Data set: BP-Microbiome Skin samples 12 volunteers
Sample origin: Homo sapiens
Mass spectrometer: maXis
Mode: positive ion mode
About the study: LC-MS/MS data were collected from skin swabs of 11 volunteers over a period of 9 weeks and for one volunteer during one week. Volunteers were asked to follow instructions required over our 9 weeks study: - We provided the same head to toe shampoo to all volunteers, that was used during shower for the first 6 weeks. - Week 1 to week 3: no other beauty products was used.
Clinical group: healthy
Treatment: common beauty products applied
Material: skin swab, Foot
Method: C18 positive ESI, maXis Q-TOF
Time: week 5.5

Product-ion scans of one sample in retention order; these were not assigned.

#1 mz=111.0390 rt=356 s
88.0243	53%
96.0049	100%
99.0125	98%
100.0335	92%
105.0130	61%
106.0300	92%

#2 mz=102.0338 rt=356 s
79.0180	32%
88.0000	35%
88.0224	100%
97.0281	44%

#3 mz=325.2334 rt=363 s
95.0857	66%
101.0960	69%
124.0724	92%
130.0914	97%
146.9964	54%
223.2073	88%
249.2634	84%
274.1938	87%
279.1072	85%
282.1009	51%
287.1113	92%
306.1729	75%
307.2383	100%
308.2322	88%
323.1972	74%

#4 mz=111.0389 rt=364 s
79.0180	100%
87.0024	34%
88.0217	82%
94.9733	24%
97.0289	73%
97.0830	7%
100.0295	30%
111.0395	32%

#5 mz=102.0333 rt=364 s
79.0127	92%
88.0272	100%
98.0236	69%
100.0315	31%

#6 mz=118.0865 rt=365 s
76.7444	30%
118.0860	100%

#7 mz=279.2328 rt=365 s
79.0534	47%
81.0715	55%
95.0847	62%
107.0889	53%
109.1047	100%
117.1050	27%
123.1178	49%
124.0836	33%
131.0865	26%
135.1184	55%
137.0955	40%
146.1109	45%
151.1469	63%
153.0936	43%
163.1134	36%
173.1288	33%
177.1275	69%
180.9980	43%
187.1499	48%
193.1586	18%
195.1363	40%
211.0723	39%
217.1927	30%
224.1738	36%
255.9236	45%
257.8864	44%
261.2245	50%

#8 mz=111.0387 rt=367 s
88.0243	92%
96.0068	92%
97.0282	98%
99.0102	95%
109.0397	100%

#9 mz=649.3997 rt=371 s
99.0537	66%
145.1034	60%
161.1189	51%
164.0720	79%
177.1037	55%
177.1328	41%
203.1253	48%
203.9506	50%
245.0663	53%
264.2008	39%
340.7299	48%
375.2678	42%
376.9912	50%
384.2670	41%
399.1900	59%
410.2920	42%
423.3440	50%
427.3126	54%
495.2332	58%
510.8558	49%
548.8016	43%
559.0150	43%
566.3098	53%
596.3405	42%
625.4108	53%
633.3854	41%
646.3793	100%
649.4048	78%

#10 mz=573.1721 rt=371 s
107.0868	20%
158.9611	13%
227.2006	13%
232.1125	11%
275.1330	14%
292.8596	22%
333.2019	11%
346.2861	16%
367.2434	16%
367.8684	15%
396.8580	12%
411.2630	17%
427.2469	11%
433.8508	11%
436.3180	13%
437.1779	11%
450.7615	12%
457.2846	18%
457.4250	11%
516.3297	15%
521.3513	16%
526.3243	18%
531.1880	11%
548.1825	13%
555.2941	14%
570.3192	11%
571.3213	14%
573.1724	100%

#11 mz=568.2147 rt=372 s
104.0516	10%
105.0308	27%
133.0856	10%
148.0637	8%
149.0595	100%
150.0647	14%
193.0848	19%
194.0880	12%
227.1420	9%
227.2020	7%
233.0280	9%
265.1548	7%
283.1638	9%
296.2953	7%
320.2948	6%
341.1037	23%
342.1072	17%
357.2173	9%
413.1962	8%
446.1684	6%
466.3368	10%
481.1123	9%
489.3887	7%
506.3188	7%
530.3040	6%
533.3113	8%
551.2025	8%
565.3834	6%

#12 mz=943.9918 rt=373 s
141.0940	22%
145.1009	22%
177.0931	19%
211.1358	17%
231.0959	19%
245.0164	17%
255.2180	17%
282.1478	23%
380.0814	21%
390.1659	18%
423.1624	25%
442.2677	18%
465.1613	18%
495.2419	17%
501.1700	21%
517.3644	22%
526.2010	19%
539.3239	18%
679.3011	18%
715.4636	24%
779.3842	25%
859.3325	21%
895.2241	17%
920.3919	19%
925.5314	19%
939.5241	19%
941.5726	26%
943.9872	100%

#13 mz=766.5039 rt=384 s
121.0683	39%
133.0877	19%
134.0943	20%
155.1023	26%
164.1050	29%
175.1461	19%
177.1176	27%
203.1309	22%
205.1361	23%
218.9187	21%
248.2049	33%
256.1716	21%
311.1920	23%
321.2490	22%
339.1867	21%
348.2827	19%
362.2545	24%
424.1909	23%
435.2140	19%
447.1515	21%
580.3609	18%
605.3502	19%
696.1028	18%
735.9576	18%
745.9088	20%
758.4922	39%
764.4936	21%
766.5103	100%

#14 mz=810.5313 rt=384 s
87.0441	75%
133.0880	100%
135.0837	75%
175.0987	85%
178.1157	70%
213.1336	93%
221.1421	65%
231.1201	74%
233.1494	77%
278.8915	81%
330.3412	72%
365.1281	67%
383.0053	75%
450.3900	70%
453.0983	77%
468.1458	72%
469.3768	83%
481.1471	70%
481.1907	75%
544.1080	67%
547.2285	77%
569.3319	75%
675.4000	74%
741.3172	78%
746.5333	74%
783.1124	85%
803.0140	68%
810.5284	77%

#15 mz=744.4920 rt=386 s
89.0609	47%
92.0094	58%
107.0868	53%
113.0723	46%
117.0921	48%
124.0814	56%
133.0878	73%
137.0990	50%
147.9936	64%
165.0870	45%
177.1064	100%
221.1485	52%
247.2026	98%
269.0112	48%
273.2271	44%
289.1463	43%
303.2444	53%
309.2035	44%
352.7453	52%
428.9579	53%
454.8181	48%
471.8005	48%
735.9612	47%
736.4872	50%
738.5002	51%
738.9531	50%
741.1010	47%
744.4882	95%

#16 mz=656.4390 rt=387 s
102.0699	32%
107.0868	30%
108.0869	36%
118.0816	34%
129.0913	30%
133.0888	38%
147.1243	31%
151.1103	35%
164.1026	32%
177.1117	75%
179.1095	37%
185.0888	30%
187.1452	39%
189.1104	29%
191.1031	34%
192.1130	29%
233.1192	30%
240.0323	35%
247.2117	56%
291.2314	50%
293.1762	29%
298.1737	30%
392.2067	33%
407.1974	32%
421.7545	30%
648.4344	48%
648.9454	32%
656.4464	100%

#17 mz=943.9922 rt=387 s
166.1257	28%
168.0349	30%
199.1670	43%
218.9542	28%
289.1870	24%
330.3487	28%
347.2783	32%
349.2557	33%
355.2214	32%
366.2651	26%
429.2752	41%
501.2370	37%
504.2993	27%
523.2687	24%
549.1186	28%
564.3202	29%
611.8192	30%
615.1920	34%
625.4011	35%
629.4195	36%
658.2807	24%
669.4209	32%
846.4678	26%
874.8336	34%
882.4527	26%
922.5952	38%
924.6009	39%
943.9993	100%

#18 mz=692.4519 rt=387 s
88.0728	46%
111.0710	59%
124.0792	46%
133.0880	50%
140.0735	46%
149.0985	52%
155.1000	56%
171.1024	45%
173.1263	75%
175.0936	56%
197.1521	58%
246.1818	53%
281.2471	49%
291.2336	51%
296.1860	47%
343.2226	100%
349.1787	77%
362.2321	54%
396.1812	54%
408.2210	46%
421.2362	47%
423.3320	50%
486.0569	52%
497.1020	46%
510.0701	54%
551.3383	52%
629.8945	50%
692.4524	82%

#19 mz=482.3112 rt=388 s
93.0075	11%
133.0811	8%
140.0664	7%
154.0890	8%
163.1515	7%
164.1254	7%
168.1070	11%
221.1392	9%
226.0767	10%
244.0833	10%
252.8354	7%
272.1766	8%
281.1737	7%
283.2635	100%
284.2649	29%
285.2671	7%
289.0652	7%
329.2366	7%
337.1288	7%
356.3875	7%
367.2129	8%
402.3493	8%
411.1541	8%
431.7746	7%
463.1544	14%
467.3678	10%
477.4827	7%
482.3140	74%

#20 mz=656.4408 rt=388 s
85.1020	27%
97.1007	22%
121.0656	23%
133.0866	53%
173.0948	24%
177.1134	48%
197.0711	30%
221.1599	24%
227.2031	43%
236.9102	22%
247.2061	34%
255.1799	24%
291.2323	39%
298.1770	22%
340.2128	25%
377.7520	23%
384.2553	30%
477.2873	28%
539.1162	25%
561.3954	37%
575.4036	30%
587.3830	23%
623.4238	29%
641.4659	22%
650.3965	23%
653.3982	32%
654.4282	25%
656.4373	100%

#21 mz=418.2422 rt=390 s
133.0856	33%
141.0161	57%
149.0244	29%
159.0305	47%
169.0181	36%
170.0171	30%
187.0253	61%
197.0069	36%
215.0178	28%
225.0675	32%
228.0567	26%
229.0094	26%
234.9955	31%
243.0847	25%
271.0781	56%
272.0388	31%
290.0630	34%
297.2713	27%
327.1513	100%
345.1623	31%
350.1736	28%
354.1841	25%
379.9651	28%
382.9041	31%
384.2045	31%
401.2185	45%
402.2182	27%
416.3231	54%

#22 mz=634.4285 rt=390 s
107.0682	52%
119.0860	59%
127.1179	100%
133.0925	62%
161.9121	64%
177.1089	57%
187.1525	53%
203.1847	58%
206.9109	70%
227.0521	55%
247.2046	91%
293.1181	60%
319.2532	57%
349.2108	85%
352.7414	83%
371.2329	69%
436.3386	56%
463.2895	58%
514.3647	62%
520.3757	58%
553.3655	55%
557.4480	64%
564.3386	88%
617.3877	57%
626.3953	76%
632.3850	56%
632.8150	70%
634.4291	52%

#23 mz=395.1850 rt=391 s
120.9896	36%
152.0819	53%
181.9995	38%
209.9733	29%
227.2011	87%
247.2432	39%
247.9157	28%
254.9195	33%
283.2207	24%
295.2218	30%
311.2622	24%
312.2766	45%
318.2488	29%
327.0938	4%
335.2041	22%
337.1067	27%
349.9579	20%
350.2443	23%
352.2263	27%
357.2247	40%
359.3243	25%
362.2696	23%
366.8700	18%
367.0147	24%
393.1698	29%
395.1856	100%

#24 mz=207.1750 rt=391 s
125.0954	54%
125.9819	100%
126.0533	15%
151.1102	40%
181.0942	28%
189.0747	17%
207.1712	37%

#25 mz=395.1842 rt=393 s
95.0489	52%
197.1687	6%
211.2196	39%
227.2031	100%
253.1010	35%
268.9524	22%
305.9888	6%
337.1834	17%
353.1896	55%
353.8063	35%
357.3826	49%
358.0594	14%
358.2437	28%
358.6539	6%
371.1623	51%
371.2083	28%
379.3067	27%
379.3338	50%
382.7758	31%
393.2965	88%

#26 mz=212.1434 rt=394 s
99.0497	18%
109.1020	15%
149.0627	23%
157.1217	15%
173.9905	14%
188.9628	16%
195.1225	27%
197.0879	13%
207.1513	19%
212.1460	100%

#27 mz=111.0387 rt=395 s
87.0033	100%
91.0262	18%
107.1279	37%

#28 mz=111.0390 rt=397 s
79.0198	89%
88.0242	78%
97.0301	84%
99.0141	100%
111.0415	63%

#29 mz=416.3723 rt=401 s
99.0456	31%
103.0501	27%
113.1356	22%
133.0831	25%
141.1317	22%
163.0754	22%
163.1512	28%
171.0813	26%
177.1643	26%
185.1344	31%
205.0619	25%
224.9390	23%
231.0926	23%
243.1589	27%
271.1599	36%
272.1531	22%
283.2640	58%
284.2786	25%
286.1974	22%
297.2775	100%
298.1011	21%
298.2787	23%
375.2326	20%
389.7768	23%
398.8043	25%
399.1815	21%
401.4606	23%
416.3673	65%

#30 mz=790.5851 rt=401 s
89.0634	24%
133.0841	37%
146.0963	19%
162.0941	14%
171.1438	14%
175.0985	16%
177.1154	19%
199.1694	15%
221.1426	19%
265.1577	18%
269.0434	18%
276.1525	15%
285.8527	14%
301.1050	19%
304.1656	16%
333.1324	16%
393.3249	24%
443.2125	17%
449.3714	16%
460.8277	20%
493.3497	19%
502.9377	28%
546.3447	18%
706.7318	16%
761.4343	19%
761.8677	22%
771.6172	15%
790.5865	100%

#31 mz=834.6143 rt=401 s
117.0705	30%
131.0704	29%
133.0845	31%
134.0919	40%
161.1136	28%
177.1087	34%
181.0967	35%
183.2109	28%
191.1055	36%
228.2457	33%
267.1198	44%
291.2217	32%
308.2041	29%
311.2852	43%
317.2067	34%
317.7097	43%
329.9544	41%
381.2368	42%
492.2641	31%
509.2479	32%
515.1145	29%
552.5983	48%
604.2153	53%
729.2258	30%
765.7025	40%
797.5862	29%
817.5881	36%
834.6091	100%

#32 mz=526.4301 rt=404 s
89.0574	45%
91.0545	20%
117.0898	53%
125.0940	24%
133.0875	43%
163.1461	27%
172.9873	25%
177.1132	34%
179.1543	22%
184.0702	21%
221.1389	32%
222.8776	25%
227.1268	25%
233.1582	22%
245.1344	23%
275.2051	23%
327.2030	25%
337.1794	24%
367.2085	24%
399.3761	27%
420.4443	24%
428.7556	26%
494.2957	21%
506.1616	21%
509.4024	54%
510.4386	25%
521.3505	25%
526.4288	100%

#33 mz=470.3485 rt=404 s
89.0620	64%
111.1231	44%
113.1313	75%
124.0768	44%
133.0899	50%
141.0938	49%
172.0552	41%
177.1077	40%
188.1054	93%
199.0965	48%
207.0508	36%
243.1496	42%
251.0743	36%
254.1375	41%
279.2067	40%
283.1735	41%
312.2411	48%
362.2146	40%
363.7160	38%
371.2346	44%
377.3246	38%
388.3142	36%
404.8413	53%
451.3716	48%
452.3607	38%
461.8340	100%
464.8135	38%
468.8036	37%

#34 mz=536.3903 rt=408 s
87.0830	45%
89.0576	43%
90.9749	49%
133.0866	45%
141.1671	54%
190.9627	37%
219.1245	44%
256.2097	42%
257.0695	50%
261.1109	46%
263.9292	38%
279.1969	54%
320.7644	45%
342.7656	45%
345.2359	54%
361.7361	46%
364.7710	51%
371.2329	69%
427.3204	37%
428.2607	43%
429.2581	43%
436.7910	54%
502.7774	44%
503.8032	38%
527.8799	50%
528.3827	100%
529.3885	48%
534.3975	62%

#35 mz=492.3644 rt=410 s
82.9464	45%
89.0581	62%
96.0945	41%
102.0658	47%
115.0745	46%
133.0856	100%
134.0874	43%
164.2121	60%
166.0898	95%
175.1067	47%
178.1184	55%
183.2165	42%
185.1320	47%
199.1220	54%
295.6888	49%
321.2562	50%
380.1552	49%
384.2321	47%
384.7465	63%
392.7225	52%
393.2545	54%
393.7435	42%
476.8444	47%
483.8515	89%
484.3533	65%
486.3274	41%
486.8301	80%
490.3260	42%

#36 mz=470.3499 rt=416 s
89.0609	96%
90.0634	50%
111.0689	54%
119.0883	46%
120.0905	50%
123.1157	45%
131.0912	49%
133.0858	100%
135.1162	48%
141.1579	45%
195.1254	68%
201.1555	55%
213.1599	46%
230.1542	63%
243.1470	53%
265.1605	46%
279.2007	48%
321.2493	51%
362.2246	50%
373.2413	52%
373.7101	46%
385.2655	46%
451.3359	46%
453.3212	50%
461.8354	53%
462.3553	86%
462.8407	49%
464.3190	77%

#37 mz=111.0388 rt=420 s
97.0126	18%
98.0118	50%
99.0122	100%
100.0276	35%

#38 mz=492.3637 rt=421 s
85.1021	50%
89.0613	62%
102.0698	63%
124.0798	54%
125.1401	51%
155.0975	50%
159.1065	47%
164.1077	58%
199.1248	54%
201.1131	59%
228.2400	47%
243.1513	49%
253.1485	61%
254.1359	53%
269.2363	52%
309.1930	46%
342.7697	55%
373.7906	64%
383.8853	63%
384.2320	66%
384.7309	49%
421.3457	49%
434.0745	70%
440.3218	48%
444.6624	58%
483.8464	81%
484.8466	100%
486.3285	53%

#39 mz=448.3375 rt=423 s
117.0943	16%
120.9896	28%
124.0791	18%
125.1532	23%
133.0847	35%
166.0948	17%
177.1110	23%
191.1689	18%
221.1436	30%
227.2379	17%
232.1276	19%
254.1394	18%
287.1687	16%
296.1790	17%
298.7333	16%
340.7118	19%
348.3087	17%
351.1963	22%
351.7304	18%
369.1620	15%
369.2976	100%
377.2150	16%
387.3008	18%
396.7787	21%
407.2132	15%
439.8211	18%
440.3246	23%
442.3008	15%

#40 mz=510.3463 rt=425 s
83.9743	4%
111.1191	5%
133.0831	4%
161.0129	4%
161.0936	5%
164.1249	4%
182.0533	5%
193.1503	6%
221.1392	4%
226.2233	5%
229.2231	5%
230.1270	5%
244.0932	4%
289.2274	4%
311.2927	100%
312.2968	17%
313.2939	7%
313.3421	5%
315.1005	4%
317.9163	4%
327.1982	4%
381.3383	5%
406.3674	4%
430.3859	4%
465.2172	4%
495.4146	4%
508.3429	6%
510.3430	54%

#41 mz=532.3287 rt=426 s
89.0576	24%
102.0879	19%
133.0834	17%
197.2219	11%
204.1835	13%
205.1163	12%
213.1337	16%
233.2709	11%
258.2920	16%
262.8777	10%
268.0763	11%
282.0545	11%
287.1790	15%
311.2959	100%
312.2947	24%
313.1346	13%
313.2999	10%
318.8877	12%
336.9792	12%
387.1444	10%
439.3296	11%
451.3104	13%
464.3644	10%
493.2269	13%
498.9963	15%
528.4792	10%
530.3521	14%
532.3268	50%

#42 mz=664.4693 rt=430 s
103.0785	19%
161.1364	20%
175.1066	21%
177.1115	20%
199.1471	20%
209.0869	33%
214.1098	20%
221.1361	26%
273.2762	24%
303.2685	23%
309.2819	20%
311.2987	25%
344.2321	21%
376.2039	28%
385.7880	20%
395.3622	24%
420.3346	21%
433.3082	21%
457.3651	22%
464.3083	23%
467.3460	26%
585.4963	28%
613.5457	30%
622.2178	21%
640.4438	23%
661.5295	23%
662.4178	23%
664.4686	100%

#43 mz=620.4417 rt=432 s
140.0711	29%
163.0740	30%
184.0489	20%
187.1118	21%
199.1416	23%
215.1380	24%
217.2014	25%
233.1555	20%
245.1378	26%
249.0439	32%
283.2943	24%
335.1824	27%
397.1907	22%
408.7069	20%
427.1852	21%
440.4385	27%
475.2135	23%
489.2788	22%
524.4241	19%
540.4520	36%
549.3745	22%
559.2876	23%
564.3529	21%
574.4091	22%
589.8434	28%
615.1572	20%
617.4323	21%
620.4438	100%

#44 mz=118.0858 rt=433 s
113.4383	37%
118.0851	100%

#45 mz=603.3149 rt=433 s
124.0814	8%
174.8726	7%
185.1509	9%
200.0094	10%
227.0642	8%
241.1670	8%
243.1220	9%
243.1592	8%
247.1725	8%
251.1629	11%
267.1689	9%
271.0790	10%
274.1874	8%
290.7067	10%
309.1895	8%
323.3083	8%
340.7190	10%
377.1919	8%
390.9124	7%
408.2610	10%
425.3383	7%
484.3620	7%
504.2098	10%
542.7966	7%
544.3076	7%
564.8112	8%
601.5072	7%
603.3159	100%

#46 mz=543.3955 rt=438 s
85.1020	58%
89.0595	62%
95.0256	43%
102.0657	56%
113.0617	47%
131.0864	56%
155.0998	54%
155.1797	50%
177.1139	44%
178.1129	51%
224.9004	49%
226.9711	44%
245.1364	50%
245.9850	54%
282.8928	48%
292.1454	45%
330.2182	44%
428.2497	45%
520.3301	46%
534.8674	64%
534.8811	50%
535.3835	100%
535.9080	44%
536.3821	55%
537.3632	51%
537.8610	85%
540.4334	49%
541.3913	56%

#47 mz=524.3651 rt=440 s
89.0616	42%
99.1189	48%
127.1090	50%
142.0922	47%
151.1150	42%
173.1287	39%
193.1226	54%
196.0426	54%
207.1397	33%
295.6831	35%
311.9043	36%
329.1932	36%
329.2870	47%
330.2364	42%
359.3243	36%
360.1953	42%
409.1892	39%
417.2341	100%
441.2147	44%
465.3413	47%
485.1891	39%
489.2435	38%
505.3660	46%
506.3456	34%
512.8715	56%
521.3264	39%
521.4010	35%
521.9232	49%

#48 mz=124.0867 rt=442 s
118.8930	3%
124.0850	100%

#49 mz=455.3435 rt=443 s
89.0604	96%
111.0709	41%
113.1463	44%
115.0787	39%
124.0835	34%
144.0754	38%
177.1123	42%
181.0006	44%
188.1110	47%
199.1303	40%
210.1202	41%
232.1245	54%
243.1526	48%
254.1418	40%
265.1644	67%
286.7141	36%
340.2098	100%
340.7169	66%
348.7152	48%
350.2368	39%
351.2011	64%
367.1365	35%
367.2927	45%
425.2971	45%
446.8333	74%
447.3311	40%
449.8121	45%
453.3226	43%

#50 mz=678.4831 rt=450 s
150.1367	5%
155.1841	5%
169.0904	4%
177.1089	5%
206.1453	4%
215.1759	4%
224.9363	6%
227.1900	8%
271.1739	6%
272.1700	5%
296.1961	4%
311.2973	5%
321.2597	6%
336.1694	5%
337.3441	5%
379.3377	5%
407.3284	5%
453.3819	5%
521.3467	4%
561.3157	6%
661.0988	5%
673.4229	5%
673.9647	5%
674.5582	5%
675.5341	7%
675.6533	5%
676.5475	5%
678.4855	100%

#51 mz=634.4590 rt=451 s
95.0819	5%
133.0880	5%
137.0921	6%
158.1226	5%
173.1237	5%
177.1355	6%
178.1238	4%
179.1095	7%
210.9251	4%
216.9233	5%
285.2351	5%
309.2805	5%
310.1446	4%
320.6830	6%
358.1875	5%
363.2165	5%
385.9056	7%
412.2636	4%
475.3351	5%
479.2917	5%
565.1753	4%
576.9995	6%
600.4354	5%
631.4261	5%
631.4922	7%
632.4474	6%
632.9005	4%
634.4587	100%
